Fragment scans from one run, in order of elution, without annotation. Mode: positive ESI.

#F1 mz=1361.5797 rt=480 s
mz: [184.075,675.545,697.523,698.524,676.543,1350.089,676.461,1351.100,677.553,638.450]
intensity: [100.0,71.0,57.1,44.8,34.6,14.8,11.8,10.5,10.1,8.8]

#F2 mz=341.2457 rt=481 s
mz: [184.075,264.267,265.271,125.005,185.078,266.277,228.225,186.086,96.087]
intensity: [100.0,41.4,29.5,13.7,8.8,6.6,3.9,3.7,3.0]

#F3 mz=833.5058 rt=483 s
mz: [184.076,638.454,697.527,514.460,698.533,515.465,639.455,146.985,185.082,698.488]
intensity: [100.0,55.8,41.2,39.1,16.9,14.5,12.8,11.0,8.2,7.3]

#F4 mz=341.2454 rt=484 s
mz: [184.075,264.269,265.274,185.081,125.003,186.078,264.203,98.989]
intensity: [100.0,43.9,36.9,20.7,18.6,6.4,4.2,4.1]

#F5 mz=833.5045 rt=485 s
mz: [184.076,697.518,514.461,638.455,639.449,146.984,698.537,515.464,699.548,640.457]
intensity: [100.0,46.1,42.7,41.9,22.1,21.8,20.8,15.9,6.2,4.9]

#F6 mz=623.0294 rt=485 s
mz: [540.009,623.035,477.989,558.018,475.989,455.992,413.976,393.967,457.988,289.946]
intensity: [100.0,85.8,39.7,36.9,23.1,19.2,15.9,14.0,13.9,13.3]

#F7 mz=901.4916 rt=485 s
mz: [697.530,638.456,698.527,699.533,514.459,640.457,184.075,639.450,639.417,515.445]
intensity: [100.0,59.0,49.2,36.4,30.6,23.3,21.8,18.6,11.7,11.3]

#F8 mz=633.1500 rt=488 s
mz: [633.147,357.072,226.955,224.070,300.062,301.063,223.058,361.031,226.048,356.074]
intensity: [100.0,2.1,1.3,0.8,0.8,0.8,0.7,0.7,0.7,0.6]

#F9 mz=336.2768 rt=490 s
mz: [184.075,264.266,265.273,125.000]
intensity: [100.0,39.2,10.8,3.8]

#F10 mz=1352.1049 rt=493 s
mz: [184.075,675.539,677.563,676.545,185.079,678.558,699.531,1352.104,697.530]
intensity: [100.0,15.4,14.9,10.2,5.7,5.7,5.4,4.6,3.3]

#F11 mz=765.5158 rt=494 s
mz: [638.451,514.456,640.471,146.984,697.527,184.076,699.535,516.476,639.457,515.460]
intensity: [100.0,99.8,86.0,72.9,65.7,60.2,58.3,55.7,50.5,35.8]

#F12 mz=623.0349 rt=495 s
mz: [623.034,540.007,477.983,558.019,475.997,393.970,415.973,541.012,331.961,455.990]
intensity: [100.0,85.6,40.7,39.3,37.4,30.8,22.7,19.7,17.2,16.8]

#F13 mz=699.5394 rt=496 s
mz: [514.455,640.463,516.470,146.983,638.448,184.075,360.320,515.461,641.470,639.452]
intensity: [100.0,71.5,69.1,66.6,57.7,45.7,44.0,40.4,24.4,22.6]

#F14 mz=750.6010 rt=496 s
mz: [413.264,184.072,414.264,146.984,301.137,697.508,226.953,361.299,640.461,514.462]
intensity: [100.0,47.1,18.8,12.2,8.3,8.3,7.7,7.0,5.8,5.5]

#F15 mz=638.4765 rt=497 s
mz: [301.139,302.146,200.957,135.007,232.911,226.960,635.131,360.332,217.191,249.150]
intensity: [100.0,15.1,10.5,7.7,6.8,5.6,5.3,4.8,4.3,4.3]

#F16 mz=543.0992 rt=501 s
mz: [543.099,200.955,256.260,311.278,135.008,284.287,541.529,540.538,184.890,184.869]
intensity: [100.0,24.5,12.4,6.8,6.0,5.5,4.9,4.8,4.6,4.6]

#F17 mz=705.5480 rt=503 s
mz: [184.075,226.951,652.460,528.476,185.069,638.458,697.509,146.982,301.139,528.430]
intensity: [100.0,12.4,11.9,8.2,6.2,5.2,5.1,4.9,4.6,4.6]

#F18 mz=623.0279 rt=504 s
mz: [540.007,623.029,477.991,393.974,455.989,558.016,475.999,413.975,351.963,353.950]
intensity: [100.0,98.9,37.3,36.0,28.4,26.7,23.4,21.6,14.6,13.8]

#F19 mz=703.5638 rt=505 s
mz: [184.075,517.476,641.471,146.985,226.952,516.469,700.551,528.471,640.472,125.001]
intensity: [100.0,20.6,17.9,13.1,10.5,10.2,7.4,6.9,6.5,6.1]

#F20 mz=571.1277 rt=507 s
mz: [571.126,543.101,312.316,544.101,545.092,200.958,283.262,313.334,284.296,544.057]
intensity: [100.0,17.2,13.6,12.3,11.6,10.5,8.7,8.2,7.4,6.4]

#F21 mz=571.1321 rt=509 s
mz: [571.131,504.439,283.256,543.107,184.891,311.299,158.964,505.427,226.958,544.110]
intensity: [100.0,38.1,20.1,18.2,15.2,12.2,11.3,10.1,9.7,9.5]

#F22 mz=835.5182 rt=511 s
mz: [184.075,226.951,640.466,638.446,516.478,699.540,697.538,514.454,185.079,146.985]
intensity: [100.0,22.3,18.7,17.1,13.8,12.1,11.7,9.4,9.1,8.9]

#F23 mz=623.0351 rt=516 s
mz: [540.003,623.036,558.010,477.997,475.991,455.991,413.985,415.969,540.998,477.949]
intensity: [100.0,63.6,35.5,27.5,19.1,19.0,15.6,15.6,15.6,15.2]

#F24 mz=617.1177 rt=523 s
mz: [617.116,135.008,200.953,226.957,231.181,216.920,176.078,140.969,158.969,301.063]
intensity: [100.0,8.0,6.8,5.9,3.7,3.4,2.9,2.8,2.8,2.6]

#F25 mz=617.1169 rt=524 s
mz: [617.121,301.060,300.062,200.949,540.011,135.008,374.093,615.462,226.045,285.924]
intensity: [100.0,2.4,1.6,1.3,1.2,1.0,1.0,0.9,0.9,0.9]

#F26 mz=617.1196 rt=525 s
mz: [617.119,301.061,299.067,225.050,223.066,300.060,216.917,158.968,200.953,226.959]
intensity: [100.0,1.5,1.4,1.3,1.2,1.0,0.8,0.7,0.7,0.6]

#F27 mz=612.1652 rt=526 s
mz: [299.062,200.954,223.064,225.044,355.071,300.068,245.080,135.008,356.065,281.059]
intensity: [100.0,81.6,77.1,63.5,40.5,40.4,31.1,24.7,24.2,22.5]

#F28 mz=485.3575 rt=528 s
mz: [485.356,216.930,158.967,200.214,283.262,226.955,349.343]
intensity: [100.0,12.8,7.5,5.0,5.0,4.7,4.2]

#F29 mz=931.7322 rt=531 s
mz: [485.359,486.363,226.953,469.329,200.956,216.925,320.862,470.335,226.925,336.932]
intensity: [100.0,41.7,36.9,29.9,16.0,11.3,10.5,9.9,9.5,8.1]

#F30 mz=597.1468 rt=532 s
mz: [597.150,532.474,200.955,226.959,471.304,190.926,158.968,312.314,283.269,311.293]
intensity: [100.0,42.4,33.5,18.1,15.1,11.2,9.9,8.9,8.7,6.8]

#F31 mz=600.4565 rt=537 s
mz: [532.466,533.475,200.954,534.471,226.959,158.966,598.125]
intensity: [100.0,37.5,11.1,8.5,6.3,4.2,4.1]

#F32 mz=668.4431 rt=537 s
mz: [532.467,533.472,226.955,200.953,534.471,532.360,158.964,190.928]
intensity: [100.0,29.2,10.4,9.1,8.2,7.9,5.2,3.1]

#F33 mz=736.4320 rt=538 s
mz: [158.965,226.952,532.467,200.954,184.073,533.473,299.064,190.928,532.400,227.959]
intensity: [100.0,91.2,24.4,19.9,14.3,11.2,11.0,10.5,8.8,8.4]

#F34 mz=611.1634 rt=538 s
mz: [611.166,200.953,226.952,158.969,135.006,336.928,149.104,201.964,299.076,268.948]
intensity: [100.0,21.6,5.6,3.7,3.0,2.7,2.4,2.1,1.9,1.4]

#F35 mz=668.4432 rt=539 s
mz: [532.467,533.473,200.953,226.946,534.441,158.968,135.004,622.016,301.130,326.893]
intensity: [100.0,35.8,30.2,16.8,7.0,6.1,5.7,4.9,4.2,4.1]

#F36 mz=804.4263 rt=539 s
mz: [226.950,158.966,184.075,532.474,200.953,137.007,336.929,541.104,359.052,533.464]
intensity: [100.0,42.6,30.9,16.6,16.0,7.3,7.3,6.4,5.8,5.3]

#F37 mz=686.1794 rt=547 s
mz: [299.060,223.062,355.067,225.042,184.074,300.060,684.230,683.220,245.079,224.065]
intensity: [100.0,94.1,88.2,72.0,48.0,39.7,39.4,36.1,29.7,29.4]

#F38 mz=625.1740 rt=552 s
mz: [622.029,623.028,625.173,540.003,621.917,216.924,477.975,558.009,158.961,393.965]
intensity: [100.0,32.4,25.6,12.5,11.5,11.0,10.5,7.7,7.6,6.0]

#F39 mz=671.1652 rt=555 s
mz: [671.167,226.951,184.076,200.954,299.063,216.922,158.949,532.466,333.238,546.449]
intensity: [100.0,15.7,11.1,10.4,8.8,8.2,8.0,8.0,6.5,6.0]

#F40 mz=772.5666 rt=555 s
mz: [226.955,362.928,430.912,294.940,772.569,158.967,295.940,498.909,200.935,504.838]
intensity: [100.0,41.7,20.3,11.6,11.6,10.8,6.4,6.2,6.1,6.1]

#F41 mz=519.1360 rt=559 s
mz: [299.062,167.057,300.065,281.054,344.980,301.067,346.961,239.097,345.982,301.036]
intensity: [100.0,37.3,22.1,20.7,19.2,16.2,11.4,11.3,10.2,9.5]

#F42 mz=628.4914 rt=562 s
mz: [560.501,561.501,301.138,226.957,562.502,200.952,302.131,158.966]
intensity: [100.0,44.0,13.0,9.8,8.8,6.8,3.4,3.1]

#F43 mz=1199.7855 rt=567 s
mz: [1199.777,1197.749,226.957,158.966,1197.672,294.929,362.927,498.883,688.885,430.928]
intensity: [100.0,14.7,6.5,3.6,3.3,2.9,2.9,2.4,2.4,2.2]

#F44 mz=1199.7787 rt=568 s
mz: [1199.774,1197.753,922.601,421.900,1197.643,1197.500,730.333,677.352]
intensity: [100.0,7.5,1.0,1.0,1.0,1.0,0.9,0.9]

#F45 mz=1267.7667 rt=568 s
mz: [1199.777,1200.779,1201.780,1202.772,226.941,1199.521,516.016,1264.955,1200.334]
intensity: [100.0,92.5,39.5,9.0,8.8,7.2,5.3,4.9,4.4]

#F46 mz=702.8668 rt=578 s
mz: [226.953,158.966,184.077,200.951,294.931,362.932,227.958,216.926,701.200,185.077]
intensity: [100.0,18.4,15.7,10.9,7.9,7.6,5.8,5.4,5.3,4.8]

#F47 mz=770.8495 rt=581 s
mz: [226.951,158.969,362.915,294.927,767.176,768.155,216.921,200.950,135.008,430.916]
intensity: [100.0,17.6,10.5,9.4,6.4,6.4,5.0,4.8,3.9,3.8]

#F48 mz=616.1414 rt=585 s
mz: [616.139,357.065,358.065,356.065,167.057,239.095,301.058,240.095,241.090,287.003]
intensity: [100.0,9.2,7.5,6.5,5.7,5.6,5.3,5.3,5.0,5.0]

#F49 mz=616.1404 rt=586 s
mz: [616.141,357.066,358.065,239.095,356.072,301.055,240.096,300.064,287.007,167.058]
intensity: [100.0,8.9,7.1,6.0,5.8,5.3,5.1,4.4,4.4,4.1]

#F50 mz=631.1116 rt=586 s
mz: [226.953,158.967,631.114,200.953,244.978,294.946,135.006,301.135,178.972,198.977]
intensity: [100.0,61.2,50.8,17.0,8.4,7.3,7.0,6.6,5.3,5.3]

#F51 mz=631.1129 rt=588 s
mz: [226.950,158.965,631.115,294.944,200.955,135.002,216.927,302.150,301.145,218.916]
intensity: [100.0,64.1,40.3,11.6,9.3,8.6,8.3,7.8,7.7,7.1]

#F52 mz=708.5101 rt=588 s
mz: [495.268,551.328,607.390,663.459,608.388,200.954,552.333,496.267,664.423,608.340]
intensity: [100.0,90.6,58.5,36.8,36.5,34.1,29.4,27.3,14.0,13.1]

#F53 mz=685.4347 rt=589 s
mz: [685.434]
intensity: [100.0]

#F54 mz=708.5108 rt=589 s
mz: [495.269,551.327,607.390,608.394,552.337,663.438,496.268,664.453,200.956,226.954]
intensity: [100.0,98.1,80.7,43.8,37.3,35.0,26.5,22.2,21.9,15.6]

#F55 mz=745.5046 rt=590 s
mz: [200.953,685.438,336.926,685.405,270.979,686.440,158.964,226.940,135.009,687.438]
intensity: [100.0,37.0,25.8,22.3,21.4,19.0,12.5,11.9,7.9,7.9]

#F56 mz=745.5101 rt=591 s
mz: [200.955,226.958,685.426,336.925,270.981,686.428,404.923,158.963,216.925,687.421]
intensity: [100.0,30.4,25.2,21.7,20.8,15.3,13.8,6.6,5.8,5.5]

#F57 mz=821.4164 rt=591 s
mz: [685.435,686.434,226.950,216.923,685.327,158.959,200.949,218.915,819.205,135.002]
intensity: [100.0,46.4,17.7,13.0,10.5,8.3,8.0,7.8,7.5,7.2]

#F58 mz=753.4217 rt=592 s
mz: [685.434,226.953,686.433,216.921,685.328,226.924,687.436,218.910,616.502,158.958]
intensity: [100.0,70.7,57.7,27.7,12.4,11.5,11.4,10.8,10.3,8.7]

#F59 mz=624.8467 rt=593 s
mz: [622.031,226.955,216.920,158.969,623.062,540.006,623.008,477.981,218.910,351.967]
intensity: [100.0,56.7,32.2,19.1,13.7,13.3,12.4,8.5,8.2,8.1]

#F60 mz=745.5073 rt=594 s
mz: [200.953,336.925,226.956,270.975,135.008,404.902,134.995,472.300,743.037,243.934]
intensity: [100.0,48.0,30.2,21.9,18.7,12.5,12.1,8.9,8.8,8.7]

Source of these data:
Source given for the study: animalia
Acquired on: maXis
Preparation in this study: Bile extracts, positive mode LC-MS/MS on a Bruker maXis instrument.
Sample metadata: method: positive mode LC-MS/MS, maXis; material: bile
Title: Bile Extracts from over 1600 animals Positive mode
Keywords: Bile Acids, Animals, Bile Salts
Repository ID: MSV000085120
